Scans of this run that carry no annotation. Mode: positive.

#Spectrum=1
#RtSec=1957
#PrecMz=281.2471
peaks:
149.0237 92,
150.0270 100,
151.0287 34,
155.0002 10,
171.0143 20,
172.0140 20,
173.0107 30,
209.0845 9,
226.0989 21,
227.0948 31

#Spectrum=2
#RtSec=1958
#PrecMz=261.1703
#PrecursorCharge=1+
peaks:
137.0087 9,
153.0036 39,
154.0037 3,
155.0192 20,
171.0143 100,
172.0141 7,
207.0870 5,
209.1027 3,
225.0975 12

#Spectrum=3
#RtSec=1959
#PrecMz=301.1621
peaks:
165.9782 100,
166.9820 5,
183.9892 5

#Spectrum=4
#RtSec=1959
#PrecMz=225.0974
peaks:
57.0708 6,
69.0707 5,
95.0862 5,
109.1017 5,
153.0037 18,
155.0193 15,
171.0143 100,
172.0140 8,
207.0870 8,
225.0971 30

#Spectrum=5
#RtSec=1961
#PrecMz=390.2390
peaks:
57.0708 21,
71.0863 4,
149.0237 21,
229.0019 11,
300.0628 5,
306.1819 12,
312.1262 100,
327.1497 36,
347.0674 9,
375.1986 4

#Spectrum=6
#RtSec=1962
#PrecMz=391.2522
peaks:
57.0702 11,
69.0449 4,
71.0863 5,
149.0236 25,
229.0018 13,
312.1262 100,
313.1293 20,
327.1497 33,
328.1530 7,
347.0677 10

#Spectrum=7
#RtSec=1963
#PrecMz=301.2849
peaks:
165.9783 100,
166.9818 7,
183.9891 5

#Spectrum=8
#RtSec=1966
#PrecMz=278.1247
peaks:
116.0533 6,
149.0235 100,
153.0035 17,
155.0192 10,
171.0141 62,
172.1156 7,
207.0869 26,
209.1026 10,
225.0975 52,
264.0929 6

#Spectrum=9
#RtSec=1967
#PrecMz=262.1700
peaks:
137.0087 8,
153.0036 43,
154.0033 6,
155.0191 20,
171.0142 100,
172.0140 18,
173.0100 6,
207.0855 7,
225.0975 21,
226.0980 8

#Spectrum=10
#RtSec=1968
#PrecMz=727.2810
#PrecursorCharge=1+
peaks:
57.0707 5,
156.1384 3,
171.1045 13,
267.1047 3,
282.1282 15,
296.1436 7,
325.1695 3,
326.1777 6,
405.1639 100,
406.1669 16

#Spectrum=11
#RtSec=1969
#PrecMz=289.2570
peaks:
57.0707 9,
59.9911 5,
116.0534 42,
172.1158 100,
204.0878 6,
206.1034 6

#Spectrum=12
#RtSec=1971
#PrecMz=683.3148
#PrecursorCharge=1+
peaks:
57.0708 5,
151.9662 4,
171.1046 12,
267.1045 4,
279.1169 7,
282.1281 17,
296.1441 7,
326.1781 6,
405.1640 100,
406.1671 23

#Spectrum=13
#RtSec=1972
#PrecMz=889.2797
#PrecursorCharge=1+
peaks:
170.0966 16,
174.0139 16,
174.0916 51,
186.0918 17,
202.0867 12,
218.0638 62,
228.0845 11,
234.0586 16,
235.0665 100,
274.0900 18

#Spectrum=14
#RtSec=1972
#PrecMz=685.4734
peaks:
133.0864 7,
156.1387 5,
227.2009 100,
228.2044 9,
243.0721 3,
362.9146 14,
405.1638 8,
406.1671 10,
407.1653 11

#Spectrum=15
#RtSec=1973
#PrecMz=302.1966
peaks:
153.0035 44,
165.9783 46,
166.9816 31,
167.9737 23,
171.0142 97,
207.0869 37,
209.1026 17,
225.0975 100,
240.2331 17,
279.1815 21

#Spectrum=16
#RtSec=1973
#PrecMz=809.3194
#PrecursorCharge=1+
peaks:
171.1046 10,
267.1039 3,
282.1281 15,
296.1439 6,
324.1634 2,
325.1701 3,
326.1780 5,
405.1640 100,
406.1671 15

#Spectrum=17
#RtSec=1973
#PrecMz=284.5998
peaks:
132.0811 8,
160.0760 16,
171.1046 100,
172.1080 14,
174.0916 32,
175.0989 10,
203.0945 68,
204.0978 9,
235.0607 6,
252.0695 5

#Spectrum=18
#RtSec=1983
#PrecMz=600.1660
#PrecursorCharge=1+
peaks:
174.0916 10,
186.0919 6,
215.1283 4,
234.0586 4,
235.1234 7,
250.1469 11,
311.2950 6,
314.1087 100,
315.1119 12,
583.3665 4

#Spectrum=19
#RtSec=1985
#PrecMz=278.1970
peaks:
137.0088 9,
149.0237 25,
153.0037 42,
155.0193 16,
171.0143 88,
207.0870 37,
209.1027 22,
225.0977 100,
261.1708 8,
264.0929 11

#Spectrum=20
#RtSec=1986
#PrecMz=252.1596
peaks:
57.0707 5,
95.0862 5,
109.1019 4,
119.0862 3,
170.0968 3,
171.1046 9,
236.0618 100,
237.0621 42,
238.0583 8,
252.1592 23

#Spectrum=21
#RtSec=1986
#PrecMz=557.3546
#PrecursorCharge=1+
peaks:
116.0534 12,
153.0037 16,
171.0143 51,
172.1157 15,
204.0877 10,
207.0873 31,
209.1031 21,
225.0977 100,
261.1703 19,
279.1809 81

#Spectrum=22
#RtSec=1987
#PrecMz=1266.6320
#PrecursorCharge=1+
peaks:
289.1789 67,
290.1835 8,
306.1816 29,
307.1892 39,
374.2444 100,
375.2472 12,
390.2391 27,
391.2469 67,
392.2505 7,
460.2602 14

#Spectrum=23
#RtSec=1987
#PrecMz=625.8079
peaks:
289.1789 100,
290.1831 19,
306.1816 41,
307.1892 58,
374.2444 86,
375.2474 19,
390.2390 16,
391.2468 48,
392.2505 10,
460.2603 10

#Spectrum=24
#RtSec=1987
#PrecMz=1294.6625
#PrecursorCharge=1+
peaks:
289.1788 68,
290.1834 7,
306.1815 31,
307.1892 36,
374.2443 100,
375.2470 11,
390.2390 37,
391.2468 82,
392.2501 8,
460.2601 15

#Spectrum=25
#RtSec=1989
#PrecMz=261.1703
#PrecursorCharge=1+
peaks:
57.0707 4,
137.0088 9,
153.0037 42,
154.0037 3,
155.0193 21,
171.0143 100,
172.0140 6,
207.0878 5,
209.1026 3,
225.0977 11

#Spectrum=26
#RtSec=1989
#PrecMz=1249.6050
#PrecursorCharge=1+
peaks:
222.1239 7,
289.1788 99,
290.1837 13,
306.1815 43,
307.1892 53,
374.2443 100,
375.2469 11,
390.2388 19,
391.2468 47,
460.2600 12

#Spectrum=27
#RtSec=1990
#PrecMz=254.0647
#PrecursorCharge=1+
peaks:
69.0691 11,
81.0690 8,
83.0846 10,
88.0206 8,
95.0844 11,
109.1000 9,
238.0583 18,
239.0410 76,
240.0443 8,
254.0647 100

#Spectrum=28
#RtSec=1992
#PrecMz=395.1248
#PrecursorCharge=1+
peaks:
57.0708 4,
89.0604 7,
123.0809 3,
133.0865 3,
171.1046 15,
202.0689 100,
203.0742 12,
308.9902 2,
315.2211 7,
377.1682 2

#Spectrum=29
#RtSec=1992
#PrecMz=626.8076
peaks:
289.1789 100,
290.1823 80,
306.1815 37,
307.1879 77,
308.1925 44,
374.2440 73,
375.2476 87,
390.2394 14,
391.2457 53,
392.2501 50

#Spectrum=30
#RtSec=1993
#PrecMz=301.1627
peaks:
137.0088 6,
153.0036 34,
155.0192 14,
165.9782 100,
171.0142 82,
207.0870 29,
209.1029 17,
225.0976 83,
240.2325 33,
279.1816 18

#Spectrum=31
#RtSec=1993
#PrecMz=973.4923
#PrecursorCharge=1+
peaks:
222.1242 8,
289.1788 94,
290.1840 13,
306.1815 45,
307.1892 54,
374.2443 100,
375.2472 12,
390.2391 19,
391.2468 36,
460.2601 10

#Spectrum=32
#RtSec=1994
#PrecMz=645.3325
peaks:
289.1789 100,
290.1823 78,
306.1816 58,
307.1878 77,
308.1915 49,
374.2442 87,
375.2475 87,
376.2497 50,
391.2456 83,
392.2493 69

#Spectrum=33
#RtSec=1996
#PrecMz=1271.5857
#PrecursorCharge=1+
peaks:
289.1787 4,
355.1502 4,
356.1584 66,
357.1618 5,
374.2437 5,
375.2472 5,
391.2459 4,
412.2210 18,
413.2289 100,
414.2321 11

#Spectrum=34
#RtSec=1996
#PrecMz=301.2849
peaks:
137.0090 9,
153.0035 45,
155.0195 15,
165.9782 79,
171.0141 100,
207.0870 39,
209.1028 22,
225.0975 90,
240.2321 34,
279.1812 24

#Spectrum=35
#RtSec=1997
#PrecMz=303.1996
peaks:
91.0548 20,
153.0036 27,
155.0192 17,
171.0142 100,
172.0139 22,
207.0869 21,
209.1025 13,
212.2376 22,
225.0975 56,
226.0988 22

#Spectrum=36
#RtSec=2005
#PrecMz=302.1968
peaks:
137.0085 9,
153.0036 42,
155.0192 18,
171.0142 100,
207.0869 34,
209.1026 17,
225.0975 97,
226.0985 10,
240.2324 14,
279.1810 20

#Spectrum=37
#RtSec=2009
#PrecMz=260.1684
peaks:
57.0707 2,
87.0270 15,
137.0087 3,
153.0036 19,
155.0192 18,
171.0142 100,
207.0869 8,
209.1026 4,
225.0975 22

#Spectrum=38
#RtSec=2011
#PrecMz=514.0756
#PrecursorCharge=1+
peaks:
57.0708 4,
116.0534 3,
235.1234 19,
250.1467 20,
265.1336 6,
310.0391 4,
312.0382 3,
314.1087 100,
315.1118 13,
347.0891 6

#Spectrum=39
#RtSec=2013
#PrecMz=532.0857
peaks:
83.0862 3,
89.0602 5,
95.0861 3,
109.1018 3,
133.0864 3,
172.1156 3,
250.1466 7,
314.1087 100,
315.1114 13,
513.1342 4

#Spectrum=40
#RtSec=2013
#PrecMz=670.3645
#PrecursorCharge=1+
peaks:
57.0707 25,
289.1787 100,
290.1837 14,
306.1816 41,
307.1892 46,
374.2443 72,
375.2457 9,
390.2393 16,
391.2471 45,
460.2589 9

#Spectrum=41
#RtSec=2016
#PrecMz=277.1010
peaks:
57.0707 17,
59.9911 10,
84.0688 8,
116.0533 57,
157.0886 4,
172.0764 6,
172.1157 100,
173.1192 14,
174.1111 5,
277.1011 14

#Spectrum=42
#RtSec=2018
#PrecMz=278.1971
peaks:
137.0088 10,
149.0237 7,
153.0036 50,
155.0193 13,
171.0142 88,
207.0870 40,
209.1027 21,
225.0976 100,
261.1696 8,
264.0928 9

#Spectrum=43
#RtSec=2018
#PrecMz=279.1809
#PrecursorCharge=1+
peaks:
137.0087 11,
153.0037 50,
155.0193 17,
157.0889 8,
171.0143 100,
207.0872 22,
209.1028 12,
225.0977 61,
264.0930 10,
279.1809 10

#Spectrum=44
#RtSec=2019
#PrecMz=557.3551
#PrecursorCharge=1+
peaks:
153.0038 14,
155.0192 9,
171.0143 49,
207.0869 31,
209.1028 22,
225.0976 100,
229.0013 8,
261.1699 21,
279.1811 73,
280.1822 8

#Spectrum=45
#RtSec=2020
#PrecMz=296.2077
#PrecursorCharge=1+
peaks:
153.0036 26,
155.0197 8,
171.0143 40,
207.0870 37,
209.1028 25,
225.0976 100,
226.0994 12,
261.1702 19,
279.1811 78,
280.1834 12

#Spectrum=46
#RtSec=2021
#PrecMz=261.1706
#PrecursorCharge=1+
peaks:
137.0088 8,
153.0036 40,
154.0038 3,
155.0194 20,
171.0143 100,
172.0140 7,
207.0874 6,
209.1035 3,
225.0976 13

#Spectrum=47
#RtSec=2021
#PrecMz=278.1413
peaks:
84.0689 7,
153.0037 38,
155.0193 15,
171.0143 95,
172.0759 11,
207.0870 38,
209.1027 21,
225.0976 100,
261.1701 8,
264.0929 9

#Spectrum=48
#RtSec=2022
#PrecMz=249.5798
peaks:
160.0759 7,
161.0961 7,
171.1044 15,
172.0760 11,
174.0916 13,
185.1078 15,
200.1313 22,
203.0944 23,
236.0618 100,
242.0681 45

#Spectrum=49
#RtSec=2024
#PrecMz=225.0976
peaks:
57.0707 6,
123.1172 4,
153.0036 10,
155.0193 9,
167.9939 100,
168.9972 24,
169.9895 19,
171.0141 61,
172.0139 5,
225.0968 18

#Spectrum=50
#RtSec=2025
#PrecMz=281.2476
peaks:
155.0005 23,
171.0142 64,
172.0140 69,
173.0108 100,
208.0882 22,
209.0839 30,
211.0992 17,
225.0975 24,
226.0988 62,
227.0945 90

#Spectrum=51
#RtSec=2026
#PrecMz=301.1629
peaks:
153.0037 29,
155.0193 17,
165.9782 24,
171.0143 100,
207.0870 31,
209.1027 17,
225.0977 83,
240.2326 22,
261.1705 5,
279.1810 19

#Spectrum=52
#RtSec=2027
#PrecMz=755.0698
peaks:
116.0533 36,
128.1437 9,
172.1157 100,
173.1191 6,
227.9068 11,
245.9173 7,
430.9874 18,
515.0806 3

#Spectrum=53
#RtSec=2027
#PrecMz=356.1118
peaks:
57.0707 14,
171.1045 18,
172.1080 11,
189.9908 22,
203.0944 15,
204.0978 11,
234.0404 11,
235.0486 100,
236.0522 55,
237.0439 27

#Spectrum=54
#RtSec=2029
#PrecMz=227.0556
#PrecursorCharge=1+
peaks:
57.0707 5,
168.9972 4,
169.9896 100,
170.9930 13,
171.9852 3,
172.0137 2,
173.0106 2,
227.0556 7

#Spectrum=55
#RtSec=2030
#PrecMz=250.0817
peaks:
160.0760 8,
171.1045 28,
172.0761 12,
174.0916 14,
185.1076 19,
200.1312 27,
203.0944 25,
236.0617 100,
242.0680 55,
250.0806 17

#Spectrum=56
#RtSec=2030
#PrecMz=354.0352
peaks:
160.0760 7,
171.1045 51,
172.1079 4,
174.0917 17,
175.0992 4,
189.9909 18,
203.0944 33,
220.0254 5,
234.0409 11,
235.0487 100

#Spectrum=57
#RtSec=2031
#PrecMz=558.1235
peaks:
116.0533 18,
171.0142 33,
172.1154 18,
207.0869 20,
209.1024 13,
225.0975 77,
226.0986 11,
261.1699 25,
279.1809 100,
280.1825 26

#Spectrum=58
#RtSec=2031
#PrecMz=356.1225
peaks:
57.0707 7,
171.1045 14,
172.1079 9,
189.9909 20,
190.9941 9,
203.0943 9,
234.0405 10,
235.0486 100,
236.0521 54,
237.0440 24

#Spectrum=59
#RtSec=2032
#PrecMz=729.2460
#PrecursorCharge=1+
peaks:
55.0550 4,
57.0707 21,
59.9911 8,
89.0427 6,
116.0533 58,
172.1157 100,
173.1190 5,
204.0879 53,
205.0910 4,
405.1639 7

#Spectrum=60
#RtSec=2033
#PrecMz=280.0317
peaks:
137.0087 13,
153.0037 54,
155.0191 18,
171.0142 100,
172.0139 16,
207.0870 36,
208.0881 9,
209.1026 18,
225.0976 83,
226.0987 25

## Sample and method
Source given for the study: environmental samples
Run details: method: amino acid targeted analysis; material: fracking fluid
Data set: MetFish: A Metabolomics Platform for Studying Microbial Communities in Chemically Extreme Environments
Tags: metabolomics, high-salt samples, microbial communities
